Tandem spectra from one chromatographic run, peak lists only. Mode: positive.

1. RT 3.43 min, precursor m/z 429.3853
strong (>30%): 387.232 277.182 294.187 180.071 342.665 393.227 142.861 364.159 109.056 388.240 359.126 399.208 207.095 236.923 377.202 387.139 111.041 174.143 215.041 219.081 227.106 259.105 152.973 159.061 295.044 309.128 369.077 192.938

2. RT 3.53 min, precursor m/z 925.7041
strong (>30%): 922.008
medium (5-30%): 923.013 924.012 250.910 157.104 319.930 704.363
weak (<5%): 344.149 626.734 789.995 413.240 695.388 759.270 167.060 399.257 339.188 342.177 882.860 351.142 375.158 905.270 356.197 539.223 287.123 652.288 212.153 249.145 301.088

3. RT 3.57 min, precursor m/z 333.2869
strong (>30%): 220.052 229.182 313.199 323.957 293.213 179.965 215.162 228.114 299.109 149.004 226.120 197.143 206.096 74.044 149.095 271.099 228.174 253.966 288.108 181.129 148.118 171.117 278.739 169.106 180.054 110.076 115.038 195.947

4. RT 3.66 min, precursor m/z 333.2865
strong (>30%): 189.127 197.133 255.172 211.151 331.193 149.095 150.099 174.139 256.177 185.135 131.092 121.099 156.100 173.137 260.948 107.086 147.086 193.119 331.153 142.960 182.099 158.070 109.066 193.100 107.022 197.968 273.190 273.223

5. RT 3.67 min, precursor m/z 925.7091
strong (>30%): 922.014
medium (5-30%): 923.011 924.023 453.957 789.993 922.125 568.339 806.174 253.076 432.940 414.252 433.947 828.213 473.652 881.884
weak (<5%): 853.355 273.088 293.107 223.138 316.120 428.196 447.917 836.681 444.211 798.200 920.931 738.222 199.143

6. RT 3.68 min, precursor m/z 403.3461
strong (>30%): 401.231
medium (5-30%): 236.129 287.173 251.011 291.064 285.085 199.056 266.987 367.185 302.366 367.227 383.174 262.101 281.096 388.175 337.263 338.115 156.135 227.184 356.889 238.099 251.042 357.851 211.116 219.003 133.104 141.075 258.086

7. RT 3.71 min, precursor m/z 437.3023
strong (>30%): 435.046 179.142 197.131 367.661 315.943 435.211 321.081 432.745 175.112 314.018 252.074 435.183 263.122 348.143 213.090 367.101 435.285 231.081 241.093 307.114 367.178 305.892 312.159 357.967 159.025 232.132 357.209 127.037

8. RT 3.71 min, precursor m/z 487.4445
strong (>30%): 307.160 159.078 439.664 138.011 439.105 137.091 174.023 468.285 261.099 193.025 222.147 268.990 392.692 484.360 485.275 211.058 377.667 197.124 316.141 436.749 349.175 390.031 193.050 213.087 455.257 317.089 261.154 317.703

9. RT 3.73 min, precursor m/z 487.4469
strong (>30%): 445.280 394.136 152.922 369.101 187.146 330.247 467.251 154.981 280.146 355.185 335.204 363.162 123.078 283.104 213.020 393.201 358.200 220.025 401.087 409.160 429.032 327.141 329.261 484.140 277.054 200.902 242.116 269.104

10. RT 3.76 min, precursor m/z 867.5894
strong (>30%): 453.165 454.169
medium (5-30%): 437.195 438.188 456.166 685.386 292.164 422.930 450.219 864.462 161.106 201.051 607.364 241.077 335.164 848.258 418.270 455.176 121.063 229.128 329.163 331.105 544.283 327.152 626.513 730.769 257.105 586.915

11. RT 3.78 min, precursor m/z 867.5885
strong (>30%): 453.167 454.170
medium (5-30%): 437.193 455.166 819.412 454.040 280.196 453.963 226.951 234.289 299.157 454.718 438.192 471.441 526.135 133.097 261.183 52.941 338.129 508.477 745.299 759.411
weak (<5%): 494.275 723.061 434.008 772.462 327.148 639.780

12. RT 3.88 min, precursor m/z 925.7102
strong (>30%): 922.008
medium (5-30%): 923.012 789.997 471.164 922.162 924.015 642.400 657.367 164.914 531.533 482.202 411.030 485.200 149.093 923.153
weak (<5%): 327.209 920.827 321.144 375.196 582.287 625.262 807.839 863.491 921.920 226.954 247.129 593.295 306.096

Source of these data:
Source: Cyanobacteria
MS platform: maXis
Study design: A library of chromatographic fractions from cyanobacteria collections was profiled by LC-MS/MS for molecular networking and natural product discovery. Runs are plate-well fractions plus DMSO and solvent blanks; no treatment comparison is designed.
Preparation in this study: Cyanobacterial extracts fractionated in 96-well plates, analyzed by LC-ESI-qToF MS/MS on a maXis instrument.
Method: LC-ESI-qToF MS/MS, maXis
Data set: Cyanobacteria
